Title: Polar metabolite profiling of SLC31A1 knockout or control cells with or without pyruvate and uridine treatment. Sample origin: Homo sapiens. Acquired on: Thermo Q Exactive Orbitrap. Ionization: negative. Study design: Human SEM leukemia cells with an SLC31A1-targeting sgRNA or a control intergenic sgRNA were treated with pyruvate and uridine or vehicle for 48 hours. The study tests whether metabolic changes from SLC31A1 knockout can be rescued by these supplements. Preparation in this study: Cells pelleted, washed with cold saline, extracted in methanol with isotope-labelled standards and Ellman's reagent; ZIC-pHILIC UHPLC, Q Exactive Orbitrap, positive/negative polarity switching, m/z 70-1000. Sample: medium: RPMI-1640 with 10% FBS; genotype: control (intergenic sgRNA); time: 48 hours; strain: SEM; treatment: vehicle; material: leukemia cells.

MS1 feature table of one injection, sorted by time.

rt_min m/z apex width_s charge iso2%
10.72 135.014 1.8e5 11 - -
10.72 135.056 1.7e5 9 - -
10.72 111.020 1.7e5 150 - -
10.72 138.002 1.6e5 44 - -
10.72 208.046 1.0e5 9 - -
10.72 138.986 9.5e4 27 - -
10.72 128.007 8.8e4 9 - -
10.72 227.202 8.7e4 6 - -
10.74 378.037 1.3e6 23 - -
10.74 423.053 4.9e5 20 - -
10.74 164.057 3.0e5 12 - -
10.74 350.042 2.8e5 19 - -
10.74 497.056 1.3e5 14 - -
10.74 229.036 1.2e5 16 - -
10.74 312.066 1.2e5 15 - -
10.74 445.063 1.2e5 12 - -
10.74 368.009 1.1e5 14 - -
10.74 249.042 8.2e4 5 - -
10.77 363.068 5.4e5 22 1 -
10.77 176.020 1.8e5 11 - -
10.77 104.035 1.6e5 12 - -
10.77 135.018 1.4e5 11 - -
10.77 422.795 1.1e5 11 - -
10.77 172.025 1.0e5 21 - -
10.77 263.058 7.4e4 8 - -
10.79 362.042 6.7e5 24 - -
10.79 505.989 4.2e5 16 - -
10.79 439.095 7.4e4 6 - -
10.79 282.020 3.4e5 9 2 -
10.79 527.958 1.7e5 14 - -
10.79 288.976 1.1e5 8 - -
10.79 154.047 1.1e5 44 - -
10.79 439.090 1.0e5 11 - -
10.79 213.007 9.9e4 8 - -
10.79 123.056 9.2e4 38 - -
10.79 275.013 8.5e4 14 - -
10.79 130.015 8.4e4 24 - -
10.79 137.024 8.2e4 15 - -
10.79 134.025 8.2e4 6 - -
10.79 130.999 7.5e4 9 - -
10.82 99.009 9.2e5 9 - -
10.82 87.009 8.3e5 12 - -
10.82 134.988 4.1e5 11 - -
10.82 109.041 2.1e5 413 - -
10.82 189.021 1.7e5 21 - -
10.82 424.964 1.2e5 11 1 -
10.82 506.993 7.5e4 14 - -
10.84 323.029 2.8e5 12 1 -
10.84 578.961 1.8e5 23 - -
10.84 359.990 8.7e4 12 - -
10.84 117.019 9.6e5 43 - -
10.84 78.959 3.1e5 18 - -
10.84 317.016 2.5e5 12 1 -
10.84 291.084 1.8e5 26 - -
10.84 633.001 1.7e5 12 1 -
10.84 139.004 1.3e5 9 - -
10.84 249.025 1.3e5 17 - -
10.84 807.002 1.2e5 6 - -
10.84 189.052 8.5e4 11 - -
10.84 423.250 8.4e4 5 - -
10.84 467.048 7.9e4 5 - -
10.87 175.036 4.5e5 6 - -
10.87 611.021 1.1e5 11 - -
10.87 115.040 8.5e4 8 - -
10.87 94.030 8.3e4 9 - -
10.87 353.009 8.0e4 12 - -
10.87 151.051 7.9e4 8 - -
10.87 244.971 7.6e4 5 - -
10.89 257.982 1.6e5 3 - -
10.89 602.989 7.3e4 11 - -
10.90 461.058 5.1e5 14 1 6
10.90 91.022 3.9e5 386 - -
10.90 254.991 3.1e5 13 - -
10.90 263.475 1.8e5 12 - -
10.90 483.044 1.8e5 20 - -
10.90 93.035 1.7e5 38 - -
10.90 84.009 1.0e5 8 - -
10.90 234.062 7.9e4 11 - -
10.90 439.073 7.7e4 17 - -
10.90 442.976 7.4e4 15 - -
10.90 129.056 7.4e4 8 - -
10.92 362.052 9.7e5 13 - -
10.92 309.047 8.2e5 17 1 -
10.92 423.070 2.1e5 19 - -
10.92 570.075 1.5e5 13 - -
10.92 335.990 1.2e5 9 - -
10.92 329.052 1.1e5 14 - -
10.92 175.036 7.9e5 6 - -
10.92 112.988 3.7e5 26 - -
10.92 417.068 1.6e5 21 - -
10.92 289.116 1.6e5 11 - -
10.92 135.039 1.3e5 14 - -
10.92 207.024 1.2e5 6 - -
10.92 237.025 1.1e5 8 - -
10.92 539.125 8.9e4 25 - -
10.92 201.041 8.6e4 26 - -
10.95 132.030 9.5e5 11 - -
10.95 275.041 6.6e5 12 - -
10.95 335.074 3.6e5 13 - -
10.95 268.039 1.1e5 6 - -
10.95 140.035 7.9e4 6 - -
10.97 477.069 1.8e5 16 - -
10.97 431.084 1.5e5 12 - -
10.97 135.025 6.0e5 14 - -
10.97 153.990 1.6e5 8 - -
10.97 319.044 1.3e5 13 - -
10.97 355.052 9.3e4 22 - -
10.97 129.039 8.5e4 8 - -
10.97 449.035 7.8e4 15 - -
10.99 357.047 1.5e5 15 - -
11.00 88.988 1.1e6 11 - -
11.00 451.073 9.3e5 14 1 -
11.00 351.038 7.4e5 32 - -
11.00 241.012 3.9e5 12 - -
11.00 281.052 3.3e5 49 - -
11.00 299.041 3.2e5 11 - -
11.00 263.041 2.9e5 23 1 -
11.00 422.037 2.3e5 20 - -
11.00 154.003 1.8e5 23 - -
11.00 479.105 1.7e5 29 - -
11.00 351.057 1.6e5 20 - -
11.00 114.020 9.9e4 61 - -
11.00 177.041 9.9e4 32 - -
11.00 236.998 9.0e4 23 - -
11.00 259.023 8.1e4 12 - -
11.02 379.089 3.2e5 61 - -
11.02 135.072 2.7e5 24 - -
11.02 154.003 1.9e5 21 - -
11.02 505.084 1.9e5 17 1 -
11.02 201.004 1.4e5 8 - -
11.02 221.030 1.3e5 5 - -
11.02 161.026 8.1e4 6 - -
11.05 435.115 8.7e4 29 - -
11.05 344.035 8.2e4 15 - -
11.05 205.035 8.2e4 9 - -
11.07 557.082 1.8e5 14 1 -
11.07 433.062 1.7e5 18 - -
11.07 78.959 1.6e5 5 - -
11.07 198.061 1.1e5 49 - -
11.09 368.978 9.6e4 13 1 -
11.10 303.084 6.0e5 10 1 -
11.10 72.993 3.3e5 20 - -
11.10 285.073 2.3e5 11 1 -
11.10 335.062 2.1e5 24 - -
11.10 153.990 1.9e5 9 - -
11.12 365.018 1.5e5 12 - -
11.12 149.009 8.8e5 12 - -
11.12 246.991 7.5e5 5 1 -
11.12 263.022 4.2e5 11 1 -
11.12 343.031 4.1e5 19 - -
11.12 184.986 2.9e5 14 - -
11.12 206.031 1.5e5 21 - -
11.12 245.994 1.4e5 8 - -
11.12 280.961 9.5e4 8 - -
11.12 102.020 8.3e4 8 - -
11.12 262.026 8.3e4 13 - -
11.12 231.051 7.9e4 21 - -
11.15 89.024 8.1e5 41 - -
11.15 134.988 2.0e5 9 - -
11.15 119.035 1.8e5 60 - -
11.15 154.994 1.3e5 28 - -
11.15 119.003 1.3e5 12 - -
11.15 137.024 1.0e5 60 - -
11.15 439.074 7.6e4 25 - -
11.18 291.017 5.5e5 12 - -
11.18 135.025 4.0e5 11 - -
11.18 610.036 1.7e5 11 1 -
11.18 541.085 1.4e5 13 - -
11.18 290.021 1.3e5 12 - -
11.18 286.920 1.3e5 25 - -
11.18 404.028 1.2e5 9 - -
11.18 157.014 9.1e4 17 - -
11.18 101.005 7.6e4 11 - -
11.20 441.090 7.3e4 57 - -
11.20 336.046 1.3e6 15 1 -
11.20 335.074 3.1e5 18 - -
11.20 235.046 1.8e5 20 - -
11.20 127.999 1.6e5 69 - -
11.20 172.958 1.3e5 25 - -
11.20 168.981 1.2e5 9 - -
11.20 523.074 1.1e5 53 1 -
11.20 174.041 9.5e4 12 - -
11.20 139.004 9.1e4 18 - -
11.20 144.030 8.1e4 11 - -
11.22 265.057 2.7e5 13 1 -
11.22 239.004 8.2e4 23 - -
11.23 197.977 2.7e5 29 - -
11.23 291.053 2.5e5 14 - -
11.23 365.037 2.3e5 13 - -
11.23 179.020 9.7e4 11 - -
11.23 319.067 8.3e4 40 - -
11.23 278.058 7.8e4 30 - -
11.23 172.025 7.5e4 11 - -
11.25 306.986 1.5e6 3 - -
11.25 257.981 1.0e6 3 - -
11.25 393.011 4.7e5 3 - -
11.25 391.033 3.5e5 3 - -
11.25 259.985 1.9e5 4 - -
11.25 482.047 1.7e5 6 - -
11.25 349.023 1.5e5 4 - -
11.25 458.903 1.4e5 8 - -
11.25 503.054 1.3e5 6 - -
11.25 276.988 1.2e5 6 - -
11.25 392.016 1.2e5 3 - -
11.25 198.061 1.2e5 17 - -
11.25 260.993 1.1e5 5 - -
11.25 303.017 1.0e5 4 - -
11.25 322.045 8.9e4 15 - -
11.25 390.037 8.5e4 5 - -
11.25 166.054 8.0e4 12 - -
11.25 365.994 7.5e4 5 - -
11.25 465.069 7.3e4 15 - -
11.27 483.044 5.3e5 8 1 -
11.27 495.044 1.5e5 8 - -
11.28 285.025 7.7e5 14 - -
11.28 426.070 4.0e5 26 - -
11.28 197.996 2.8e5 11 - -
11.28 135.025 2.1e5 11 - -
11.28 197.913 1.2e5 66 - -
11.28 154.048 9.5e4 28 - -
11.30 461.094 1.1e5 40 1 -
11.30 111.009 1.2e6 28 - -
11.30 99.009 7.6e5 9 - -
11.30 193.036 4.2e5 14 - -
11.30 153.990 2.1e5 17 - -
11.30 439.034 1.4e5 11 - -
11.30 484.063 1.3e5 8 - -
11.30 439.053 1.2e5 10 - -
11.30 188.020 9.3e4 31 - -
11.30 199.008 8.4e4 18 - -
11.30 232.010 8.3e4 16 - -
11.30 315.036 7.8e4 12 - -
11.32 279.036 1.5e6 12 1 -
11.32 337.022 4.9e5 9 1 -
11.32 485.060 3.6e5 9 - -
11.32 643.120 9.3e4 13 - -
11.32 497.059 9.3e4 9 - -
11.32 273.062 8.3e4 20 - -
11.32 371.539 8.1e4 12 - -
11.33 424.043 8.4e5 9 - -
11.33 87.009 8.3e5 8 - -
11.33 100.988 7.9e5 6 - -
11.33 305.052 4.8e5 14 - -
11.33 126.020 1.8e5 161 - -
11.33 336.026 1.1e5 10 - -
11.33 237.025 1.0e5 13 - -
11.35 417.052 1.8e5 10 - -
11.35 426.042 5.3e5 9 - -
11.35 441.050 3.6e5 15 - -
11.35 362.085 2.4e5 14 - -
11.35 336.058 2.1e5 34 - -
11.35 443.014 2.1e5 9 1 -
11.35 209.020 1.3e5 15 - -
11.35 241.036 1.3e5 18 - -
11.35 419.068 9.1e4 13 - -
11.35 424.055 9.0e4 12 - -
11.35 286.029 8.8e4 13 - -
11.38 381.049 1.5e6 11 1 -
11.38 426.058 7.4e5 8 - -
11.38 380.053 3.8e5 15 - -
11.38 301.021 3.2e5 13 1 -
11.38 245.030 2.8e5 17 1 -
11.38 295.068 2.3e5 18 - -
11.38 410.103 2.2e5 23 - -
11.38 365.018 1.9e5 13 - -
11.38 399.058 1.5e5 24 1 -
11.38 73.029 1.1e5 55 - -
11.38 375.057 1.1e5 18 - -
11.40 306.986 1.2e6 5 1 -
11.40 304.996 9.0e5 11 1 -
11.40 364.992 3.6e5 5 1 -
11.40 233.011 2.9e5 11 - -
11.40 304.000 2.8e5 11 - -
11.40 378.037 2.6e5 3 - -
11.40 259.985 2.3e5 5 - -
11.40 273.006 2.0e5 6 - -
11.40 503.055 1.6e5 6 - -
11.40 245.011 1.5e5 11 - -
11.40 393.049 1.4e5 4 - -
11.40 338.967 1.4e5 9 - -
11.40 353.054 9.4e4 14 - -
11.40 383.065 7.7e4 7 - -
11.41 308.015 4.1e5 12 - -
11.41 340.983 2.2e5 14 1 -
11.41 321.009 2.1e5 18 1 45
11.41 88.984 1.7e5 9 - -
11.41 197.914 1.2e5 6 - -
11.41 345.059 1.2e5 8 - -
11.41 164.985 1.1e5 8 - -
11.41 262.025 1.1e5 6 - -
11.41 439.021 1.0e5 11 1 -
11.41 144.946 9.2e4 8 - -
11.41 381.078 9.1e4 18 - -
11.41 168.984 8.4e4 23 - -
11.41 250.950 7.8e4 8 - -
11.43 263.022 3.8e5 12 1 -
11.43 322.971 3.1e5 13 1 -
11.43 410.991 1.5e5 10 1 -
11.43 467.086 1.4e5 19 - -
11.43 320.995 1.1e5 8 - -
11.43 651.078 8.1e4 9 - -
11.43 265.020 7.1e5 3 - -
11.43 128.968 6.8e5 12 1 -
11.43 290.948 3.0e5 12 1 19
11.43 254.991 3.0e5 12 - -
11.43 71.014 2.3e5 44 - -
11.43 261.006 2.1e5 12 - -
11.43 350.976 1.7e5 5 - -
11.43 221.939 1.6e5 11 - -
11.43 177.029 1.5e5 25 - -
11.43 161.026 1.5e5 14 - -
11.43 202.942 1.4e5 9 - -
11.43 292.068 1.2e5 13 - -
11.46 298.917 1.3e6 8 1 3
11.46 306.015 1.2e6 12 - -
11.46 88.966 3.0e5 8 - -
11.46 89.010 2.7e5 15 - -
11.46 110.970 2.6e5 18 - -
11.46 200.953 2.0e5 11 - -
11.46 153.990 1.9e5 9 - -
11.46 186.965 1.5e5 15 - -
11.46 305.063 1.3e5 12 - -
11.46 309.017 1.2e5 13 - -
11.46 161.046 9.8e4 17 - -
11.46 277.018 9.3e4 18 - -
11.46 281.015 8.1e4 12 - -
11.46 234.031 7.9e4 9 - -
11.46 531.032 7.8e4 11 - -
11.46 278.016 7.8e4 18 - -
11.46 296.026 7.7e4 11 - -
11.48 148.955 1.3e6 14 - -
11.48 99.009 7.3e5 47 - -
11.48 132.995 3.2e5 11 - -
11.48 204.980 2.0e5 14 - -
11.48 155.035 1.6e5 15 - -
11.48 418.960 1.5e5 9 - -
11.48 148.033 1.3e5 31 - -
11.48 201.041 1.3e5 29 - -
11.48 170.010 8.8e4 63 - -
11.48 131.999 7.6e4 9 - -
11.48 411.079 7.3e4 12 - -
11.51 204.999 1.3e6 11 - -
11.51 409.044 1.0e6 21 1 -
11.51 88.991 4.4e5 11 - -
11.51 215.056 2.6e5 20 - -
11.51 210.973 2.3e5 29 - -
11.51 116.983 1.9e5 26 - -
11.51 365.073 1.5e5 70 - -
11.51 154.947 1.5e5 14 - -
11.51 78.959 1.2e5 12 - -
11.51 130.966 1.1e5 12 - -
11.51 251.077 1.0e5 14 - -
11.51 226.932 9.3e4 9 - -
11.51 307.030 8.6e4 11 - -
11.51 289.001 7.9e4 12 - -
11.51 521.058 7.6e4 12 - -
11.51 88.996 7.6e4 6 - -
11.53 257.982 3.9e5 3 - -
11.53 423.023 3.8e5 3 - -
11.53 364.053 3.3e5 13 1 -
11.53 235.027 2.3e5 15 - -
11.53 422.027 1.1e5 5 - -
11.53 335.008 1.1e5 3 - -
11.53 235.010 1.5e5 14 - -
11.53 166.975 1.3e5 9 - -
11.53 198.062 1.2e5 5 - -
11.53 408.059 1.1e5 29 - -
11.53 231.051 1.0e5 18 - -
11.53 415.053 7.9e4 6 - -
11.53 139.004 7.5e4 17 - -
11.55 408.047 2.7e5 17 - -
11.55 538.085 7.3e4 12 - -
11.56 203.020 1.1e6 12 1 -
11.56 88.966 1.8e5 11 - -
11.56 588.076 1.7e5 10 1 -
11.56 88.992 1.1e5 6 - -
11.56 152.035 8.6e4 18 - -
11.56 406.044 8.4e4 56 - -
11.58 611.150 1.5e5 18 - -
11.58 87.009 5.9e5 8 - -
11.58 200.966 1.7e5 17 - -
11.58 86.025 8.9e4 25 - -
11.58 123.056 8.4e4 14 - -
11.61 288.950 2.0e5 17 - -
11.61 426.098 7.9e4 20 - -
11.63 452.082 1.0e5 12 - -
11.64 363.094 1.8e5 13 1 -
11.64 187.025 1.5e5 23 - -
11.64 611.113 1.2e5 17 - -
11.66 617.156 2.3e5 11 1 9
11.66 439.054 5.9e5 8 1 -
11.66 186.005 5.8e5 14 - -
11.66 108.004 4.0e5 61 - -
11.66 142.015 2.8e5 20 - -
11.66 438.058 1.8e5 8 - -
11.66 272.041 1.5e5 12 1 -
11.66 397.043 8.6e4 12 - -
11.66 390.037 8.0e4 23 - -
11.66 170.995 7.4e4 14 - -
11.66 89.010 7.4e4 11 - -
